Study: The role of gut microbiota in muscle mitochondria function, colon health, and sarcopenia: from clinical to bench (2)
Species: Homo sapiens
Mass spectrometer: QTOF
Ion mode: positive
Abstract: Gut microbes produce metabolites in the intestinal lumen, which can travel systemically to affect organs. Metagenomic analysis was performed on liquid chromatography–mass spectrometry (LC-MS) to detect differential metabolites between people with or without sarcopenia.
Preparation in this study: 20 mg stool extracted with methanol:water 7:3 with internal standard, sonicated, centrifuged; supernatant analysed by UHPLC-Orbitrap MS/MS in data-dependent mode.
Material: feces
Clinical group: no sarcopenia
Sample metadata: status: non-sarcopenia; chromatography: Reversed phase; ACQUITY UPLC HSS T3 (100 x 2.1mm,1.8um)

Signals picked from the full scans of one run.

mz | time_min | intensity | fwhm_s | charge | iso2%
255.004 | 0.89 | 1.2e5 | 5 | 1 | 5
239.026 | 0.89 | 1.2e5 | 5 | 1 | 15
176.990 | 0.89 | 8.3e4 | 5 | 1 | 2
161.012 | 0.89 | 3.2e4 | 5 | 1 | 11
98.976 | 0.89 | 1.7e4 | 5 | 1 | -
397.015 | 0.89 | 1.0e4 | 3 | 1 | 18
129.013 | 0.89 | 9.3e3 | 7 | - | -
319.001 | 0.89 | 9.1e3 | 3 | 1 | 14
334.978 | 0.89 | 5.2e3 | 2 | 1 | -
412.992 | 0.89 | 3.8e3 | 3 | 1 | -
145.988 | 0.89 | 3.4e3 | 5 | 1 | 17
240.987 | 0.89 | 2.9e3 | 3 | - | -
256.964 | 0.89 | 2.8e3 | 3 | - | -
210.157 | 0.89 | 2.2e3 | 2 | - | -
82.997 | 0.89 | 2.1e3 | 6 | - | -
226.132 | 0.89 | 1.6e3 | 2 | - | -
74.983 | 0.89 | 1.4e3 | 7 | - | -
86.097 | 0.90 | 1.6e4 | 3 | - | -
90.007 | 0.90 | 1.1e4 | 7 | - | -
145.170 | 0.90 | 6.8e3 | 2 | - | -
82.495 | 0.90 | 5.2e3 | 6 | - | -
121.502 | 0.90 | 4.1e3 | 6 | - | -
258.994 | 0.90 | 3.1e3 | 4 | - | -
180.981 | 0.90 | 1.4e3 | 5 | - | -
103.123 | 0.90 | 1.3e3 | 4 | - | -
156.150 | 0.90 | 1.3e3 | 3 | - | -
117.102 | 0.90 | 1.1e3 | 4 | - | -
188.176 | 0.91 | 1.9e5 | 4 | 1 | -
171.149 | 0.91 | 9.4e3 | 4 | 1 | -
90.483 | 0.91 | 3.8e3 | 13 | - | -
58.988 | 0.91 | 3.6e3 | 14 | - | -
325.200 | 0.91 | 2.7e3 | 2 | - | -
309.225 | 0.91 | 2.5e3 | 2 | - | -
84.081 | 0.91 | 9.7e2 | 12 | - | -
137.002 | 0.92 | 5.2e3 | 13 | - | -
202.191 | 0.92 | 5.0e3 | 4 | 1 | -
81.991 | 0.92 | 1.3e3 | 6 | - | -
74.479 | 0.92 | 9.8e2 | 7 | - | -
287.244 | 0.93 | 2.8e4 | 4 | 1 | -
97.995 | 0.93 | 1.3e4 | 13 | - | -
91.005 | 0.93 | 2.7e3 | 6 | - | -
90.507 | 0.93 | 2.0e3 | 7 | - | -
83.493 | 0.93 | 1.1e3 | 7 | - | -
130.012 | 0.93 | 2.6e3 | 6 | - | -
285.013 | 0.93 | 2.0e3 | 6 | - | -
129.514 | 0.93 | 2.0e3 | 6 | - | -
136.049 | 0.93 | 1.7e3 | 2 | - | -
269.036 | 0.93 | 1.3e3 | 4 | - | -
242.000 | 0.93 | 1.2e3 | 5 | - | -
257.978 | 0.94 | 1.7e3 | 8 | - | -
72.081 | 0.95 | 3.1e4 | 6 | 1 | -
234.047 | 0.95 | 1.0e3 | 3 | - | -
118.086 | 0.96 | 2.9e4 | 4 | 1 | -
101.060 | 0.96 | 2.1e4 | 4 | 1 | -
100.076 | 0.96 | 2.0e4 | 4 | 1 | -
114.067 | 0.96 | 1.4e4 | 4 | 1 | -
114.092 | 0.96 | 1.2e4 | 2 | 1 | -
55.055 | 0.96 | 1.6e3 | 5 | - | -
56.050 | 0.96 | 1.4e3 | 4 | - | -
131.118 | 0.97 | 2.6e4 | 2 | 1 | -
146.118 | 0.97 | 1.7e4 | 4 | 1 | -
216.206 | 0.97 | 1.2e3 | 2 | - | -
206.164 | 0.97 | 9.5e2 | 3 | - | -
83.050 | 0.98 | 1.2e3 | 5 | - | -
123.055 | 0.98 | 4.3e3 | 4 | - | -
132.102 | 0.98 | 3.7e3 | 5 | - | -
125.071 | 0.98 | 1.2e3 | 2 | - | -
160.134 | 0.99 | 1.3e5 | 2 | 1 | -
154.098 | 0.99 | 2.0e4 | 3 | 1 | -
141.066 | 0.99 | 6.0e3 | 3 | - | -
95.061 | 0.99 | 4.6e3 | 3 | - | -
192.962 | 0.99 | 3.3e3 | 7 | - | -
112.087 | 0.99 | 2.4e3 | 3 | - | -
81.045 | 0.99 | 1.5e3 | 3 | - | -
265.111 | 0.99 | 1.2e3 | 3 | - | -
209.964 | 0.99 | 1.1e3 | 14 | - | -
79.022 | 1.00 | 4.7e5 | 12 | 1 | 3
229.155 | 1.00 | 2.3e4 | 7 | 1 | -
251.975 | 1.00 | 7.1e3 | 6 | 1 | 4
105.982 | 1.00 | 1.5e3 | 7 | - | -
122.071 | 1.00 | 1.2e3 | 3 | - | -
179.147 | 1.01 | 2.0e4 | 2 | 1 | -
132.113 | 1.01 | 3.8e3 | 2 | - | -
63.999 | 1.01 | 2.9e3 | 12 | - | -
266.123 | 1.01 | 1.5e3 | 3 | - | -
329.988 | 1.01 | 1.2e3 | 8 | - | -
123.092 | 1.01 | 9.9e2 | 5 | - | -
61.012 | 1.02 | 1.4e3 | 11 | - | -
86.097 | 1.03 | 1.6e4 | 3 | 1 | -
145.134 | 1.03 | 9.5e4 | 3 | 1 | -
128.107 | 1.03 | 1.0e4 | 3 | 1 | -
146.092 | 1.03 | 1.3e3 | 3 | - | -
167.116 | 1.03 | 1.0e3 | 3 | - | -
101.004 | 1.05 | 3.8e3 | 15 | - | -
491.246 | 1.07 | 3.3e3 | 2 | - | -
187.180 | 1.08 | 1.3e4 | 3 | - | -
168.113 | 1.08 | 2.2e3 | 3 | - | -
195.113 | 1.08 | 1.1e3 | 6 | - | -
112.051 | 1.08 | 1.0e3 | 5 | - | -
173.140 | 1.08 | 1.3e4 | 5 | 1 | -
230.187 | 1.10 | 3.3e5 | 3 | 1 | -
100.076 | 1.10 | 6.4e3 | 3 | - | -
242.000 | 1.11 | 1.9e3 | 2 | - | -
179.964 | 1.11 | 1.1e3 | 3 | - | -
150.059 | 1.12 | 3.2e3 | 2 | - | -
133.032 | 1.12 | 1.3e3 | 2 | - | -
104.053 | 1.12 | 1.2e3 | 2 | - | -
136.062 | 1.13 | 6.1e4 | 2 | 1 | -
245.150 | 1.13 | 2.3e4 | 2 | 1 | -
137.046 | 1.13 | 8.7e3 | 2 | 1 | -
215.139 | 1.13 | 6.3e3 | 3 | 1 | -
124.040 | 1.13 | 4.2e3 | 2 | - | -
182.081 | 1.13 | 3.9e3 | 3 | 1 | -
204.134 | 1.13 | 1.6e3 | 2 | - | -
119.035 | 1.13 | 1.2e3 | 2 | - | -
145.134 | 1.13 | 2.1e4 | 3 | - | -
227.139 | 1.13 | 2.2e3 | 4 | - | -
165.054 | 1.13 | 1.7e3 | 3 | - | -
162.059 | 1.14 | 7.0e3 | 3 | 1 | -
69.070 | 1.14 | 3.7e3 | 4 | - | -
128.107 | 1.14 | 2.9e3 | 3 | - | -
230.070 | 1.14 | 2.0e3 | 2 | - | -
82.998 | 1.14 | 1.0e3 | 7 | - | -
98.976 | 1.15 | 2.2e4 | 6 | 1 | -
140.002 | 1.15 | 2.3e3 | 6 | - | -
124.024 | 1.15 | 2.3e3 | 3 | - | -
139.050 | 1.15 | 1.8e3 | 3 | - | -
232.154 | 1.15 | 9.8e2 | 4 | - | -
173.961 | 1.16 | 4.0e3 | 5 | - | -
114.948 | 1.16 | 3.2e3 | 6 | - | -
157.018 | 1.16 | 1.3e3 | 7 | - | -
114.067 | 1.16 | 1.2e3 | 5 | - | -
214.987 | 1.16 | 1.0e3 | 6 | - | -
165.131 | 1.17 | 7.8e3 | 5 | - | -
153.035 | 1.18 | 2.6e4 | 3 | 1 | -
125.040 | 1.18 | 8.5e3 | 3 | 1 | -
170.062 | 1.18 | 4.3e3 | 3 | - | -
97.045 | 1.18 | 4.1e3 | 3 | - | -
172.133 | 1.18 | 1.2e3 | 3 | - | -
159.150 | 1.18 | 5.5e4 | 3 | 1 | -
213.124 | 1.18 | 5.9e3 | 6 | 1 | -
142.123 | 1.18 | 3.5e3 | 3 | - | -
86.097 | 1.19 | 2.0e5 | 7 | 1 | -
202.144 | 1.19 | 5.3e3 | 6 | - | -
226.119 | 1.19 | 2.6e3 | 4 | - | -
228.159 | 1.19 | 1.3e3 | 5 | - | -
132.103 | 1.20 | 1.7e5 | 4 | 1 | -
288.075 | 1.20 | 2.6e3 | 3 | - | -
229.156 | 1.23 | 6.6e5 | 3 | 1 | -
142.087 | 1.23 | 2.8e3 | 4 | - | -
198.007 | 1.23 | 1.1e3 | 11 | - | -
226.155 | 1.23 | 3.1e3 | 6 | 1 | -
70.066 | 1.23 | 2.9e3 | 7 | - | -
279.032 | 1.23 | 1.3e3 | 4 | - | -
251.136 | 1.23 | 1.2e3 | 3 | - | -
221.092 | 1.23 | 1.1e3 | 3 | - | -
201.124 | 1.23 | 1.1e3 | 8 | - | -
216.159 | 1.24 | 3.8e3 | 5 | - | -
166.073 | 1.25 | 2.5e4 | 3 | 1 | -
259.029 | 1.25 | 3.3e3 | 4 | 1 | -
393.034 | 1.25 | 2.7e3 | 3 | - | -
407.998 | 1.25 | 2.0e3 | 3 | - | -
209.129 | 1.25 | 1.6e3 | 6 | - | -
275.008 | 1.26 | 1.5e4 | 4 | 1 | -
289.971 | 1.26 | 3.8e3 | 4 | 1 | -
110.975 | 1.26 | 2.5e3 | 10 | - | -
116.071 | 1.26 | 1.1e3 | 16 | - | -
84.081 | 1.26 | 1.1e3 | 14 | - | -
217.155 | 1.27 | 3.7e3 | 4 | 1 | -
231.967 | 1.27 | 1.8e3 | 12 | 1 | -
310.176 | 1.27 | 1.6e3 | 7 | 1 | -
213.979 | 1.27 | 1.2e3 | 6 | - | -
217.002 | 1.27 | 1.0e3 | 12 | - | -
162.998 | 1.27 | 9.7e2 | 11 | - | -
189.956 | 1.27 | 9.6e2 | 5 | - | -
156.981 | 1.28 | 9.1e3 | 10 | - | -
234.995 | 1.28 | 3.3e3 | 10 | - | -
138.970 | 1.28 | 1.4e3 | 7 | - | -
226.068 | 1.28 | 1.1e3 | 3 | - | -
247.048 | 1.28 | 2.6e3 | 3 | - | -
380.039 | 1.28 | 1.1e3 | 3 | - | -
121.065 | 1.29 | 5.5e4 | 5 | 1 | -
138.092 | 1.29 | 5.8e3 | 6 | 1 | -
103.054 | 1.29 | 2.2e3 | 6 | - | -
77.039 | 1.29 | 2.1e3 | 5 | - | -
93.070 | 1.29 | 1.1e3 | 5 | - | -
91.055 | 1.29 | 1.0e3 | 6 | - | -
261.028 | 1.30 | 2.2e3 | 4 | - | -
189.043 | 1.30 | 1.8e3 | 7 | - | -
137.045 | 1.30 | 1.2e3 | 4 | - | -
275.992 | 1.30 | 1.1e3 | 4 | - | -
241.155 | 1.31 | 3.3e4 | 3 | 1 | -
203.022 | 1.31 | 1.3e3 | 4 | - | -
217.987 | 1.32 | 1.1e3 | 3 | - | -
267.134 | 1.32 | 2.3e3 | 5 | 1 | -
195.076 | 1.33 | 9.6e2 | 4 | - | -
212.102 | 1.34 | 2.6e3 | 6 | - | -
244.201 | 1.34 | 1.2e3 | 6 | - | -
182.079 | 1.35 | 1.1e3 | 4 | - | -
160.097 | 1.36 | 3.5e3 | 3 | - | -
176.989 | 1.37 | 6.6e3 | 17 | 1 | 5
192.962 | 1.37 | 1.0e3 | 23 | - | -
251.974 | 1.38 | 1.8e3 | 25 | - | -
187.156 | 1.39 | 8.3e3 | 6 | 1 | -
151.062 | 1.40 | 6.2e3 | 4 | 1 | -
123.055 | 1.41 | 5.8e3 | 4 | 1 | -
153.066 | 1.42 | 2.3e3 | 4 | - | -
86.061 | 1.42 | 2.9e3 | 4 | - | -
137.046 | 1.42 | 1.8e3 | 5 | - | -
101.005 | 1.43 | 9.5e2 | 22 | - | -
259.202 | 1.46 | 2.0e3 | 6 | - | -
434.190 | 1.47 | 1.1e5 | 6 | 1 | 5
289.088 | 1.47 | 9.7e2 | 5 | - | -
254.162 | 1.51 | 1.3e5 | 6 | 1 | -
195.113 | 1.51 | 4.7e3 | 7 | 1 | -
190.945 | 1.53 | 2.0e3 | 5 | - | -
124.024 | 1.54 | 3.3e3 | 89 | - | -
245.161 | 1.57 | 1.4e3 | 5 | - | -
143.071 | 1.59 | 1.0e3 | 5 | - | -
264.090 | 1.60 | 1.9e4 | 4 | 1 | 3
186.058 | 1.61 | 1.4e3 | 4 | - | -
172.977 | 1.62 | 2.2e3 | 62 | - | -
70.958 | 1.62 | 9.4e2 | 61 | - | -
155.975 | 1.62 | 6.1e3 | 77 | - | -
187.064 | 1.62 | 1.3e3 | 103 | - | -
82.998 | 1.65 | 1.4e3 | 76 | - | -
70.981 | 1.65 | 1.0e3 | 77 | - | -
98.976 | 1.66 | 5.9e4 | 121 | - | -
72.938 | 1.66 | 4.2e3 | 64 | - | -
173.961 | 1.67 | 1.3e4 | 59 | 1 | -
157.974 | 1.67 | 9.6e2 | 55 | - | -
214.987 | 1.68 | 3.4e3 | 62 | - | -
158.997 | 1.70 | 4.0e3 | 88 | - | -
119.035 | 1.70 | 1.4e3 | 4 | - | -
268.105 | 1.71 | 2.2e5 | 4 | 1 | 1
136.062 | 1.71 | 3.3e4 | 4 | 1 | -
131.950 | 1.71 | 1.7e3 | 62 | - | -
114.948 | 1.72 | 8.5e3 | 64 | 1 | -
203.139 | 1.72 | 1.4e3 | 6 | - | -
232.003 | 1.73 | 1.6e3 | 46 | - | -
203.059 | 1.74 | 1.8e3 | 3 | - | -
114.092 | 1.77 | 2.5e3 | 4 | - | -
173.129 | 1.78 | 1.2e4 | 3 | 1 | -
195.111 | 1.78 | 3.8e3 | 3 | - | -
131.118 | 1.78 | 3.7e3 | 4 | - | -
173.165 | 1.79 | 2.7e3 | 4 | - | -
252.109 | 1.79 | 2.4e3 | 4 | 1 | 14
120.081 | 1.81 | 1.7e5 | 3 | 1 | -
166.087 | 1.81 | 1.4e5 | 3 | 1 | -
131.049 | 1.81 | 5.1e3 | 3 | 1 | -
264.054 | 1.81 | 3.4e3 | 4 | 1 | -
107.049 | 1.81 | 3.4e3 | 4 | - | -
204.033 | 1.81 | 1.3e3 | 4 | - | -
103.055 | 1.82 | 1.3e4 | 3 | 1 | -
77.039 | 1.82 | 3.5e3 | 4 | - | -
149.060 | 1.82 | 1.9e3 | 3 | - | -
79.055 | 1.82 | 1.8e3 | 4 | - | -
91.055 | 1.82 | 1.5e3 | 4 | - | -
93.070 | 1.82 | 1.3e3 | 4 | - | -
158.081 | 1.83 | 1.3e3 | 18 | - | -
310.176 | 1.86 | 1.1e3 | 4 | - | -
167.056 | 1.86 | 1.2e3 | 3 | - | -
157.018 | 1.87 | 3.8e3 | 123 | - | -
127.050 | 1.87 | 1.5e3 | 3 | - | -
233.150 | 1.87 | 1.1e3 | 4 | - | -
244.118 | 1.88 | 3.5e3 | 3 | - | -
154.050 | 1.88 | 1.9e3 | 5 | - | -
203.139 | 1.88 | 1.9e3 | 4 | - | -
284.110 | 1.88 | 1.1e3 | 3 | - | -
216.159 | 1.89 | 1.2e3 | 4 | - | -
281.149 | 1.90 | 1.9e3 | 5 | - | -
231.084 | 1.90 | 1.4e3 | 5 | - | -
236.092 | 1.92 | 1.1e3 | 4 | - | -
122.057 | 1.95 | 1.5e3 | 5 | - | -
100.076 | 1.96 | 4.5e4 | 3 | 1 | -
140.002 | 1.97 | 6.9e3 | 125 | - | -
194.104 | 2.00 | 1.9e3 | 3 | - | -
217.105 | 2.02 | 7.8e3 | 3 | 1 | -
195.122 | 2.02 | 4.6e3 | 3 | 1 | -
220.117 | 2.06 | 1.7e3 | 3 | - | -
273.191 | 2.06 | 9.7e2 | 3 | - | -
99.980 | 2.09 | 1.1e3 | 102 | - | -
101.950 | 2.13 | 2.8e3 | 127 | - | -
271.081 | 2.14 | 6.8e3 | 3 | 1 | -
293.063 | 2.14 | 4.0e3 | 3 | 1 | -
206.118 | 2.16 | 5.5e3 | 3 | 1 | -
268.136 | 2.16 | 1.5e3 | 4 | - | -
231.170 | 2.17 | 5.0e3 | 3 | 1 | -
164.093 | 2.17 | 1.8e3 | 3 | - | -
194.038 | 2.21 | 1.3e3 | 5 | - | -
255.134 | 2.22 | 3.3e3 | 3 | 1 | -
148.112 | 2.22 | 1.4e3 | 3 | - | -
175.123 | 2.22 | 1.4e3 | 3 | - | -
270.192 | 2.22 | 1.4e3 | 3 | - | -
237.124 | 2.23 | 4.9e3 | 3 | 1 | -
229.155 | 2.23 | 1.2e3 | 18 | - | -
222.087 | 2.24 | 6.2e3 | 3 | 1 | -
185.129 | 2.26 | 4.5e3 | 3 | 1 | -
129.021 | 2.26 | 3.2e3 | 4 | - | -
126.092 | 2.26 | 1.9e3 | 2 | - | -
207.110 | 2.26 | 1.3e3 | 3 | - | -
131.018 | 2.26 | 1.2e3 | 4 | - | -
304.177 | 2.26 | 1.1e3 | 4 | - | -
187.145 | 2.28 | 2.8e4 | 3 | 1 | -
209.126 | 2.28 | 5.8e3 | 3 | - | -
145.134 | 2.28 | 5.1e3 | 3 | 1 | -
452.196 | 2.28 | 3.1e3 | 3 | 1 | -
86.097 | 2.28 | 2.7e3 | 3 | - | -
128.107 | 2.28 | 2.1e3 | 3 | - | -
230.175 | 2.29 | 1.1e3 | 3 | - | -
122.096 | 2.31 | 2.0e3 | 4 | - | -
275.109 | 2.31 | 2.0e3 | 3 | - | -
105.070 | 2.31 | 5.9e3 | 4 | 1 | -
72.081 | 2.34 | 1.0e3 | 7 | - | -
261.144 | 2.34 | 1.0e3 | 2 | - | -
267.171 | 2.35 | 1.1e5 | 3 | 1 | 1
250.144 | 2.35 | 3.3e3 | 3 | - | -
137.060 | 2.35 | 1.8e3 | 4 | - | -
210.129 | 2.36 | 8.2e3 | 3 | 1 | -
192.095 | 2.36 | 6.3e3 | 3 | - | -
191.089 | 2.36 | 1.7e3 | 3 | - | -
193.102 | 2.36 | 3.4e3 | 3 | 1 | 12
188.070 | 2.38 | 3.1e3 | 3 | - | -
205.097 | 2.38 | 1.9e3 | 3 | - | -
261.131 | 2.39 | 3.7e4 | 2 | 1 | -
239.149 | 2.39 | 2.4e4 | 2 | 1 | -
286.140 | 2.39 | 9.2e3 | 3 | 1 | -
308.122 | 2.39 | 4.0e3 | 3 | 1 | -
256.175 | 2.39 | 2.8e3 | 2 | - | -
277.105 | 2.39 | 2.5e3 | 3 | - | -
211.107 | 2.39 | 1.7e3 | 3 | - | -
307.679 | 2.39 | 1.4e3 | 6 | 2 | -
324.089 | 2.39 | 1.4e3 | 3 | - | -
146.117 | 2.39 | 1.0e3 | 7 | - | -
632.360 | 2.39 | 1.0e3 | 4 | - | -
231.170 | 2.40 | 1.5e3 | 3 | - | -
316.684 | 2.40 | 1.3e3 | 6 | 2 | -
222.087 | 2.42 | 5.1e3 | 3 | - | -
200.047 | 2.43 | 1.3e4 | 3 | 1 | 26
154.042 | 2.43 | 8.5e3 | 3 | 1 | 28
192.076 | 2.44 | 1.3e3 | 3 | - | -
271.081 | 2.45 | 6.5e3 | 3 | 1 | -
293.063 | 2.45 | 3.7e3 | 3 | 1 | -
309.036 | 2.46 | 1.3e3 | 3 | - | -
261.143 | 2.46 | 9.9e2 | 3 | - | -
345.129 | 2.47 | 9.5e2 | 3 | - | -
466.160 | 2.50 | 1.8e3 | 3 | - | -
284.186 | 2.56 | 1.6e4 | 3 | 1 | -
406.233 | 2.58 | 8.5e3 | 5 | - | -
281.149 | 2.60 | 1.8e3 | 3 | 1 | -
507.171 | 2.60 | 1.1e3 | 3 | - | -
319.136 | 2.61 | 2.7e3 | 3 | - | -
314.180 | 2.61 | 9.7e2 | 3 | - | -
245.186 | 2.62 | 1.1e3 | 4 | - | -
357.177 | 2.64 | 9.5e3 | 2 | 1 | -
379.158 | 2.64 | 5.3e3 | 2 | 1 | -
285.144 | 2.64 | 1.8e3 | 3 | 1 | -
395.126 | 2.64 | 1.5e3 | 3 | - | -
211.096 | 2.64 | 1.2e3 | 12 | - | -
198.066 | 2.65 | 1.7e3 | 3 | - | -
254.102 | 2.65 | 1.2e3 | 3 | - | -
305.157 | 2.66 | 3.1e4 | 2 | 1 | -
300.202 | 2.66 | 1.8e4 | 2 | 1 | -
283.175 | 2.66 | 1.3e4 | 2 | - | -
321.131 | 2.66 | 2.6e3 | 3 | - | -
569.291 | 2.67 | 8.3e3 | 3 | 1 | -
319.151 | 2.67 | 4.8e3 | 3 | 1 | -
486.218 | 2.67 | 1.3e3 | 3 | - | -
339.202 | 2.69 | 1.9e3 | 3 | - | -
207.101 | 2.69 | 1.5e3 | 3 | - | -
265.104 | 2.70 | 1.2e3 | 3 | - | -
268.154 | 2.71 | 4.9e4 | 3 | 1 | 1
201.160 | 2.72 | 9.7e2 | 2 | - | -
304.248 | 2.74 | 4.7e3 | 4 | 1 | -
114.092 | 2.76 | 4.5e3 | 3 | - | -
245.185 | 2.76 | 1.5e3 | 4 | - | -
407.239 | 2.77 | 2.7e4 | 4 | 1 | 2
389.227 | 2.77 | 9.8e2 | 4 | - | -
357.176 | 2.79 | 2.1e3 | 3 | - | -
120.048 | 2.79 | 1.7e3 | 3 | - | -
379.158 | 2.79 | 1.2e3 | 3 | - | -
184.040 | 2.79 | 1.0e3 | 3 | - | -
149.074 | 2.80 | 1.6e3 | 3 | - | -
301.119 | 2.80 | 1.5e3 | 3 | - | -
279.137 | 2.80 | 1.0e3 | 3 | - | -
161.108 | 2.80 | 1.0e3 | 3 | - | -
144.081 | 2.80 | 8.1e3 | 3 | 1 | -
298.097 | 2.81 | 1.1e4 | 3 | 1 | 5
211.095 | 2.81 | 9.8e2 | 30 | - | -
136.062 | 2.82 | 2.1e3 | 3 | - | -
256.191 | 2.83 | 1.6e4 | 4 | 1 | -
130.159 | 2.85 | 1.8e3 | 5 | - | -
247.144 | 2.87 | 1.0e3 | 3 | - | -
344.228 | 2.89 | 2.3e4 | 2 | 1 | -
349.183 | 2.89 | 1.6e4 | 2 | 1 | -
327.201 | 2.89 | 4.4e3 | 3 | 1 | -
365.156 | 2.89 | 2.0e3 | 2 | - | -
332.279 | 2.92 | 1.8e3 | 5 | 1 | -
331.165 | 2.93 | 1.1e3 | 4 | - | -
302.233 | 2.94 | 3.8e3 | 4 | 1 | -
